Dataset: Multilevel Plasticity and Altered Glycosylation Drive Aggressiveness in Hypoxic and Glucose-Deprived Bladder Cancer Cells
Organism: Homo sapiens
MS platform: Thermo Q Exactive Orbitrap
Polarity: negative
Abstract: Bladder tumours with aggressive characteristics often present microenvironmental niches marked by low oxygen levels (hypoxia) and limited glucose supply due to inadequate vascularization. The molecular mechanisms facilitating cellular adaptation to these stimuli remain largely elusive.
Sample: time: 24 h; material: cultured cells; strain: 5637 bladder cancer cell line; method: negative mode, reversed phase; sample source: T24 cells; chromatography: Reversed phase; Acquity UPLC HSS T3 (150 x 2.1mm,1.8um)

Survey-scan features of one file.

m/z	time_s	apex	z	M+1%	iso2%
197.8861	1002	8.5e4	-	-	-
165.9022	1002	8.1e4	-	-	-
452.7903	1002	7.8e4	-	-	-
226.9134	1002	7.6e4	-	-	-
150.9464	1002	6.6e4	-	-	-
263.8665	1002	6.5e4	-	-	-
153.9813	1002	5.1e4	-	-	-
265.9160	1003	7.2e4	-	-	-
427.7861	1004	7.2e4	-	-	-
190.8584	1004	5.7e4	-	-	-
212.8974	1005	5.1e4	-	-	-
334.8645	1007	7.7e4	-	-	-
380.8171	1007	5.3e4	-	-	-
134.8744	1009	5.3e4	-	-	-
368.8449	1011	7.3e4	-	-	-
145.0501	1011	6.5e4	-	-	-
248.9133	1011	6.1e4	-	-	-
178.9854	1012	2.2e5	-	-	-
161.9327	1012	6.5e4	-	-	-
178.9707	1013	2.0e5	-	-	-
165.9022	1013	7.1e4	-	-	-
321.8734	1013	6.5e4	-	-	-
179.0026	1016	8.4e4	-	-	-
219.1758	1016	7.5e4	-	-	-
169.0866	1016	6.1e4	-	-	-
316.8720	1016	5.8e4	-	-	-
207.9414	1017	7.4e4	-	-	-
436.8179	1017	7.3e4	-	-	-
129.8665	1017	6.4e4	-	-	-
208.9612	1017	5.8e4	-	-	-
395.8305	1017	5.2e4	-	-	-
392.8351	1019	6.3e4	-	-	-
275.9181	1019	6.0e4	-	-	-
207.0513	1020	9.5e4	-	-	-
231.8544	1020	6.2e4	-	-	-
196.9212	1021	8.0e4	-	-	-
167.8817	1021	7.3e4	-	-	-
289.9383	1023	7.0e4	-	-	-
145.0500	1023	6.3e4	-	-	-
162.0192	1023	5.5e4	-	-	-
469.7991	1024	6.4e4	-	-	-
326.8536	1024	5.6e4	-	-	-
165.8435	1024	5.3e4	-	-	-
82.9531	1025	6.3e4	-	-	-
178.9903	1027	2.7e5	-	-	-
178.9622	1028	2.0e5	-	-	-
226.9134	1028	7.7e4	-	-	-
150.9204	1028	7.3e4	-	-	-
115.0756	1028	6.9e4	-	-	-
257.8200	1028	6.4e4	-	-	-
242.8767	1028	6.2e4	-	-	-
96.9644	1028	5.7e4	-	-	-
178.9651	1029	2.9e5	-	-	-
283.8526	1029	6.4e4	-	-	-
155.9091	1029	6.0e4	-	-	-
178.9924	1031	2.6e5	-	-	-
357.8083	1031	6.5e4	-	-	-
182.9667	1031	6.1e4	-	-	-
178.9124	1032	7.7e4	-	-	-
154.9469	1033	6.5e4	-	-	-
96.9543	1033	6.2e4	-	-	-
191.0349	1033	5.3e4	-	-	-
150.9885	1035	9.3e4	-	-	-
174.9423	1035	8.3e4	-	-	-
176.9789	1035	7.1e4	-	-	-
92.9190	1035	7.1e4	-	-	-
145.8616	1035	6.8e4	-	-	-
121.9059	1035	6.3e4	-	-	-
174.9638	1035	6.0e4	-	-	-
229.9644	1035	5.7e4	-	-	-
161.0451	1036	7.3e4	-	-	-
456.7890	1036	5.7e4	-	-	-
201.8795	1036	5.6e4	-	-	-
445.8135	1037	7.1e4	-	-	-
259.9340	1037	6.8e4	-	-	-
219.1757	1037	6.8e4	-	-	-
104.9198	1039	6.5e4	-	-	-
316.8719	1039	6.2e4	-	-	-
289.8546	1040	6.6e4	-	-	-
272.8836	1041	7.4e4	-	-	-
296.8406	1041	7.0e4	-	-	-
274.8757	1041	6.1e4	-	-	-
356.8934	1043	7.0e4	-	-	-
277.9159	1043	5.6e4	-	-	-
118.9654	1044	6.8e4	-	-	-
174.8650	1044	6.0e4	-	-	-
115.9198	1044	5.8e4	-	-	-
231.8543	1045	6.0e4	-	-	-
96.9644	1045	5.9e4	-	-	-
194.9276	1045	5.9e4	-	-	-
99.0078	1046	7.3e4	-	-	-
207.9483	1048	7.8e4	-	-	-
277.9050	1048	6.5e4	-	-	-
75.0076	1048	6.1e4	-	-	-
208.0982	1048	5.9e4	-	-	-
178.9909	1049	2.3e5	-	-	-
310.8719	1049	7.6e4	-	-	-
207.0512	1049	6.3e4	-	-	-
393.8431	1049	6.2e4	-	-	-
283.8525	1049	5.6e4	-	-	-
436.8178	1049	5.4e4	-	-	-
299.8361	1049	5.2e4	-	-	-
226.9134	1050	6.8e4	-	-	-
322.8524	1050	6.7e4	-	-	-
165.0405	1050	6.0e4	-	-	-
242.9171	1050	5.9e4	-	-	-
175.9513	1050	5.7e4	-	-	-
169.0867	1052	5.5e4	-	-	-
358.8106	1053	6.6e4	-	-	-
305.9104	1053	5.8e4	-	-	-
213.8972	1053	5.3e4	-	-	-
207.9146	1054	7.0e4	-	-	-
391.7910	1054	5.6e4	-	-	-
483.8081	1056	6.5e4	-	-	-
272.9600	1056	5.9e4	-	-	-
202.9611	1060	7.6e4	-	-	-
393.8430	1060	7.2e4	-	-	-
308.8995	1060	6.2e4	-	-	-
174.9636	1060	6.0e4	-	-	-
424.8190	1060	5.8e4	-	-	-
304.9081	1061	7.0e4	-	-	-
161.9327	1061	6.8e4	-	-	-
242.9084	1061	6.4e4	-	-	-
243.9040	1062	5.7e4	-	-	-
217.0985	1064	6.7e4	-	-	-
184.9630	1064	5.6e4	-	-	-
454.8203	1065	7.2e4	-	-	-
363.8936	1065	6.2e4	-	-	-
144.9087	1066	5.4e4	-	-	-
242.8767	1068	6.8e4	-	-	-
186.8642	1069	7.4e4	-	-	-
115.0756	1069	6.8e4	-	-	-
165.9022	1069	5.5e4	-	-	-
482.8129	1069	5.3e4	-	-	-
100.9525	1070	6.9e4	-	-	-
483.8084	1072	5.7e4	-	-	-
